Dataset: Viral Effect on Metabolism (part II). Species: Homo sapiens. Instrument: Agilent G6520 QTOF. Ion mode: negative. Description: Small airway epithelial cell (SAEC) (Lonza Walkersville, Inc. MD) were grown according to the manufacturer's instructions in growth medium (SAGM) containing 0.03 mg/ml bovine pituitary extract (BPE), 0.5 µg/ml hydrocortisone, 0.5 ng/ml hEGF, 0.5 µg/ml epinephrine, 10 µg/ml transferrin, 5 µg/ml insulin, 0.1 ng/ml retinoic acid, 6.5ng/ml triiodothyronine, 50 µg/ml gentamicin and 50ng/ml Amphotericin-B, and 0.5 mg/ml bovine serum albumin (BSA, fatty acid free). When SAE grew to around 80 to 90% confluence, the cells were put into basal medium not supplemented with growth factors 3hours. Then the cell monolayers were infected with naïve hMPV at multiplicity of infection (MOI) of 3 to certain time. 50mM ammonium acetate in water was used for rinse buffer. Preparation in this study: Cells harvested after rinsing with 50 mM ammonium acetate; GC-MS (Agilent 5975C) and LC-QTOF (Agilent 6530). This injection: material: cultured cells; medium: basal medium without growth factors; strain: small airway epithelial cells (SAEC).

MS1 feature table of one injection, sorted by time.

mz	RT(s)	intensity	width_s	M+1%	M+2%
451.160	525	1.7e3	27	-	-
1033.306	525	1.7e3	13	-	-
1077.290	526	5.0e3	15	39	-
731.001	526	4.9e3	19	29	-
614.090	526	4.8e3	16	-	-
635.069	526	3.6e3	20	-	-
995.349	526	2.9e3	10	51	-
459.052	526	2.8e3	22	-	-
407.064	526	2.7e3	22	-	-
559.124	526	2.1e3	16	-	-
672.050	526	2.0e3	18	-	-
1108.998	526	1.6e3	21	-	-
1133.307	529	5.1e3	5	45	-
379.070	529	3.9e3	5	-	-
1076.348	529	3.8e3	5	-	-
146.993	529	3.5e3	5	-	-
271.100	529	3.4e3	5	-	-
236.079	529	2.9e3	5	-	-
364.134	529	2.8e3	5	-	-
289.090	529	2.8e3	5	-	-
559.155	529	2.4e3	5	-	-
197.820	529	2.4e3	5	-	-
1136.309	529	2.3e3	5	-	-
227.215	529	2.2e3	5	-	-
199.182	529	1.9e3	5	-	-
695.063	529	1.9e3	5	-	-
381.086	529	1.8e3	5	-	-
909.428	529	1.7e3	5	-	-
451.185	529	1.7e3	5	-	-
148.992	529	1.7e3	5	-	-
258.067	529	1.7e3	5	-	-
137.044	529	1.6e3	5	-	-
186.055	530	4.6e3	5	-	-
177.052	530	4.4e3	5	-	-
157.134	530	3.3e3	5	-	-
311.041	530	3.1e3	5	-	-
280.997	530	2.7e3	5	-	-
637.125	530	2.2e3	21	-	-
162.006	530	1.9e3	5	-	-
377.007	531	4.4e3	5	-	-
616.120	531	4.1e3	5	-	-
92.935	531	4.1e3	5	-	-
225.093	531	3.6e3	5	-	-
935.171	531	3.5e3	5	27	-
256.251	531	3.3e3	5	-	-
136.016	531	3.2e3	5	-	-
995.398	531	3.0e3	5	-	-
231.000	531	2.9e3	5	-	-
286.119	531	2.9e3	5	-	-
450.188	531	2.9e3	5	-	-
877.209	531	2.7e3	5	39	-
94.932	531	2.6e3	5	-	-
478.212	531	2.6e3	5	-	-
231.075	531	2.3e3	5	-	-
932.177	531	2.2e3	5	-	-
547.239	531	2.2e3	5	-	-
318.060	531	2.1e3	5	-	-
846.963	531	2.0e3	5	-	-
693.064	531	1.9e3	5	-	-
275.066	531	1.6e3	4	-	-
1107.056	531	1.6e3	5	-	-
468.950	532	5.0e3	5	-	-
991.135	532	4.6e3	5	35	-
729.043	532	4.1e3	5	-	-
235.082	532	4.0e3	5	-	-
1193.264	532	4.0e3	5	-	-
414.986	532	4.0e3	5	-	-
209.085	532	3.8e3	5	-	-
472.945	532	3.4e3	5	-	-
789.002	532	3.2e3	5	26	-
411.072	532	3.2e3	5	-	-
1020.383	532	2.5e3	5	-	-
432.972	532	2.4e3	5	-	-
1051.094	532	2.3e3	5	-	-
787.004	532	2.3e3	5	-	-
1195.264	532	2.1e3	5	-	-
195.823	532	2.0e3	5	-	-
1047.098	532	1.8e3	5	-	-
631.089	532	1.7e3	5	-	-
212.021	535	4.4e3	18	-	-
318.042	535	1.9e3	5	-	-
415.150	535	1.7e3	23	-	-
365.037	535	1.7e3	23	-	-
342.079	535	1.6e3	23	-	-
931.362	535	1.6e3	44	-	-
155.065	536	4.6e3	17	-	-
411.202	536	3.8e3	60	-	-
483.016	536	1.6e3	9	-	-
661.097	536	1.5e3	32	-	-
649.301	537	2.9e3	38	41	-
637.067	538	2.2e3	18	-	-
729.239	538	2.0e3	49	-	-
458.977	538	1.9e3	39	-	-
391.126	538	1.9e3	24	-	-
337.052	538	1.7e3	38	-	-
529.116	538	1.6e3	36	-	-
381.064	538	1.6e3	24	-	-
435.004	539	2.3e3	64	-	-
236.065	539	1.8e3	8	-	-
241.093	539	1.8e3	5	-	-
